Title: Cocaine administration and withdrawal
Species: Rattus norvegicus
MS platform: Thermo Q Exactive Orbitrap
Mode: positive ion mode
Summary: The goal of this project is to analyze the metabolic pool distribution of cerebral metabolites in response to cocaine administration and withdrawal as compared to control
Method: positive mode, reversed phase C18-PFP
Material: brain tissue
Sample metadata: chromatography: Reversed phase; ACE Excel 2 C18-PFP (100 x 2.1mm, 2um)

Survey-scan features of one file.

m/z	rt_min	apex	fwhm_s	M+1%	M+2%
100.2	4.02	3.1e4	20	-	-
933.5	4.02	2.9e4	2	-	-
298.2	4.03	7.4e4	2	-	-
768.6	4.03	7.0e4	2	-	-
340.3	4.03	5.0e4	4	-	-
95.0	4.03	4.4e4	3	-	-
299.2	4.03	4.0e4	3	-	-
786.4	4.03	3.0e4	2	-	-
936.5	4.03	2.9e4	4	-	-
952.3	4.03	2.8e4	5	-	-
268.9	4.03	2.8e4	4	-	-
568.8	4.04	5.8e4	2	-	-
579.9	4.04	4.9e4	2	-	-
570.2	4.04	4.2e4	2	-	-
560.0	4.04	4.2e4	3	45	-
392.7	4.04	4.1e4	1	-	-
957.3	4.04	4.0e4	3	-	-
951.8	4.05	5.9e4	3	-	-
391.1	4.05	3.8e4	2	-	-
526.3	4.05	3.6e4	2	-	-
958.0	4.05	3.5e4	3	65	-
956.4	4.05	3.4e4	3	-	-
970.6	4.05	2.8e4	6	-	-
870.1	4.06	3.3e4	3	-	-
764.3	4.06	3.1e4	2	-	-
849.9	4.06	3.0e4	3	-	-
852.4	4.07	5.2e4	3	-	-
917.2	4.07	3.4e4	3	-	-
405.8	4.08	6.3e4	2	-	-
590.9	4.08	6.2e4	2	-	-
815.9	4.08	4.9e4	3	-	-
816.4	4.08	3.7e4	3	-	-
407.3	4.08	3.7e4	2	-	-
592.2	4.08	3.6e4	3	23	-
254.1	4.08	2.9e4	5	-	-
582.4	4.08	2.8e4	3	-	-
119.1	4.08	6.5e4	94	-	-
975.4	4.08	5.8e4	4	-	-
600.0	4.08	5.2e4	3	-	-
582.2	4.08	2.9e4	3	-	-
363.1	4.09	3.5e4	2	-	-
241.1	4.09	3.0e4	3	-	-
614.3	4.10	3.2e4	2	55	-
362.1	4.10	3.0e4	2	-	-
240.0	4.10	2.7e4	3	-	-
420.4	4.11	8.3e4	3	-	-
129.2	4.11	8.1e4	3	-	-
300.2	4.11	4.9e4	3	-	-
409.0	4.11	3.0e4	3	-	-
865.0	4.11	2.7e4	6	-	-
612.9	4.11	4.3e4	3	-	-
302.1	4.11	3.9e4	2	-	-
863.6	4.11	3.0e4	3	-	-
421.9	4.11	2.8e4	3	-	-
853.4	4.12	3.5e4	5	-	-
825.5	4.12	3.3e4	2	-	-
861.5	4.12	2.8e4	4	-	-
842.5	4.12	2.8e4	6	-	-
95.5	4.13	1.2e5	4	-	-
926.6	4.13	5.9e4	4	79	-
858.7	4.13	5.2e4	3	75	-
818.2	4.13	5.1e4	3	-	-
920.8	4.13	3.7e4	3	-	-
955.5	4.13	3.6e4	4	-	-
869.1	4.13	3.5e4	3	-	-
827.2	4.13	3.4e4	4	-	-
862.4	4.13	3.3e4	4	-	-
923.9	4.13	3.1e4	6	-	-
986.9	4.13	2.9e4	3	95	-
968.6	4.13	2.7e4	7	-	-
975.5	4.13	1.0e5	2	-	-
929.4	4.13	1.0e5	4	44	-
956.3	4.13	7.9e4	2	-	-
989.8	4.13	7.8e4	3	-	-
913.0	4.13	6.7e4	2	-	-
923.3	4.13	4.1e4	4	-	-
862.1	4.13	4.0e4	3	-	-
894.1	4.13	3.9e4	6	-	-
857.2	4.13	3.4e4	3	-	-
326.1	4.13	3.4e4	5	-	-
849.3	4.13	3.4e4	7	-	-
995.8	4.13	3.2e4	4	-	-
911.9	4.13	3.2e4	3	-	-
304.0	4.13	3.1e4	3	-	-
831.7	4.13	2.9e4	4	-	-
697.0	4.13	2.9e4	3	-	-
946.3	4.13	2.8e4	4	-	-
834.0	4.13	2.7e4	4	-	-
745.1	4.13	2.7e4	2	-	-
643.5	4.14	1.3e5	2	-	-
879.0	4.14	1.2e5	3	80	-
435.1	4.14	1.2e5	2	-	-
981.7	4.14	1.0e5	1	31	-
908.0	4.14	9.3e4	4	-	-
895.5	4.14	9.1e4	4	47	-
980.9	4.14	7.7e4	2	-	-
976.2	4.14	7.5e4	2	40	-
644.0	4.14	6.5e4	2	-	-
921.4	4.14	5.7e4	4	-	-
902.6	4.14	4.8e4	2	-	-
